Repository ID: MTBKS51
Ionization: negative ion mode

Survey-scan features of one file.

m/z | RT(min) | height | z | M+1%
196.893 | 6.07 | 6.7e0 | - | -
118.938 | 6.09 | 7.1e0 | - | -
745.323 | 6.09 | 5.1e0 | - | -
103.920 | 6.11 | 1.2e1 | - | -
117.928 | 6.12 | 1.2e1 | - | -
669.269 | 6.12 | 3.0e0 | - | -
663.262 | 6.15 | 1.7e1 | - | -
633.238 | 6.15 | 7.5e0 | - | -
531.246 | 6.15 | 3.0e0 | - | -
225.110 | 6.16 | 1.8e1 | - | -
112.987 | 6.16 | 6.1e0 | - | -
102.947 | 6.16 | 2.1e1 | - | -
134.987 | 6.16 | 1.0e1 | - | -
190.927 | 6.16 | 6.1e0 | - | -
737.069 | 6.16 | 4.1e0 | - | -
218.872 | 6.17 | 1.6e1 | - | -
100.933 | 6.17 | 1.2e1 | - | -
117.922 | 6.19 | 8.1e0 | - | -
144.922 | 6.19 | 5.1e0 | - | -
146.937 | 6.21 | 1.9e1 | - | -
551.177 | 6.22 | 2.7e1 | - | -
206.978 | 6.22 | 1.7e1 | - | -
173.872 | 6.24 | 1.5e1 | - | -
262.860 | 6.24 | 1.4e1 | - | -
717.116 | 6.24 | 5.1e0 | - | -
491.163 | 6.25 | 5.1e0 | - | -
171.872 | 6.25 | 3.0e0 | - | -
521.335 | 6.26 | 9.1e0 | - | -
117.926 | 6.27 | 1.5e1 | - | -
225.895 | 6.27 | 3.0e0 | - | -
144.914 | 6.28 | 5.1e0 | - | -
507.269 | 6.30 | 2.8e1 | - | -
145.931 | 6.30 | 1.0e1 | - | -
807.348 | 6.30 | 5.7e0 | - | -
629.191 | 6.30 | 4.1e0 | - | -
519.316 | 6.31 | 3.3e1 | - | -
122.899 | 6.31 | 5.1e0 | - | -
675.272 | 6.32 | 3.1e1 | - | -
595.119 | 6.32 | 1.4e1 | - | -
218.876 | 6.32 | 9.4e0 | - | -
134.987 | 6.33 | 1.0e1 | - | -
677.148 | 6.33 | 9.1e0 | - | -
615.279 | 6.33 | 2.6e1 | - | -
676.258 | 6.33 | 1.4e1 | - | -
641.109 | 6.34 | 3.4e1 | - | -
519.323 | 6.34 | 2.6e1 | - | -
595.097 | 6.34 | 2.2e1 | - | -
173.875 | 6.34 | 9.6e0 | - | -
146.908 | 6.34 | 3.1e0 | - | -
103.920 | 6.35 | 1.6e1 | - | -
262.854 | 6.36 | 8.1e0 | - | -
630.080 | 6.36 | 6.1e0 | - | -
115.920 | 6.37 | 3.0e1 | - | -
183.016 | 6.37 | 1.4e1 | - | -
616.271 | 6.37 | 1.2e1 | - | -
170.837 | 6.37 | 6.1e0 | - | -
162.985 | 6.38 | 1.6e1 | - | -
125.877 | 6.38 | 1.4e1 | - | -
174.873 | 6.38 | 9.4e0 | - | -
757.039 | 6.38 | 3.0e0 | - | -
409.081 | 6.38 | 3.0e0 | - | -
145.931 | 6.38 | 1.1e1 | - | -
127.872 | 6.39 | 1.0e1 | - | -
218.867 | 6.39 | 9.1e0 | - | -
125.935 | 6.39 | 3.0e0 | - | -
123.906 | 6.40 | 6.0e0 | - | -
631.258 | 6.41 | 1.2e1 | - | -
618.278 | 6.41 | 1.0e1 | - | -
642.093 | 6.41 | 6.6e0 | - | -
633.265 | 6.41 | 4.1e0 | - | -
162.837 | 6.42 | 6.6e0 | - | -
573.303 | 6.42 | 6.1e0 | - | -
112.986 | 6.42 | 5.1e0 | - | -
145.927 | 6.43 | 1.1e1 | - | -
125.873 | 6.44 | 1.5e1 | - | -
178.981 | 6.44 | 1.0e1 | - | -
117.932 | 6.45 | 1.8e1 | - | -
103.924 | 6.46 | 1.8e1 | - | -
100.937 | 6.47 | 1.4e1 | - | -
561.117 | 6.47 | 3.0e0 | - | -
768.123 | 6.48 | 1.4e1 | - | -
145.931 | 6.49 | 1.2e1 | - | -
492.099 | 6.49 | 1.7e1 | - | -
478.118 | 6.51 | 3.7e1 | - | -
103.919 | 6.51 | 1.7e1 | - | -
769.142 | 6.51 | 9.1e0 | - | -
146.939 | 6.52 | 1.7e1 | - | -
178.977 | 6.52 | 9.1e0 | - | -
789.255 | 6.53 | 1.2e1 | - | -
471.188 | 6.55 | 3.3e1 | - | -
174.878 | 6.55 | 1.0e1 | - | -
178.981 | 6.57 | 5.1e0 | - | -
183.018 | 6.58 | 1.6e1 | - | -
134.989 | 6.59 | 1.3e1 | - | -
543.323 | 6.59 | 7.1e0 | - | -
118.933 | 6.60 | 9.1e0 | - | -
178.834 | 6.60 | 4.3e0 | - | -
127.872 | 6.62 | 1.5e1 | - | -
103.921 | 6.62 | 1.4e1 | - | -
619.343 | 6.62 | 6.1e0 | - | -
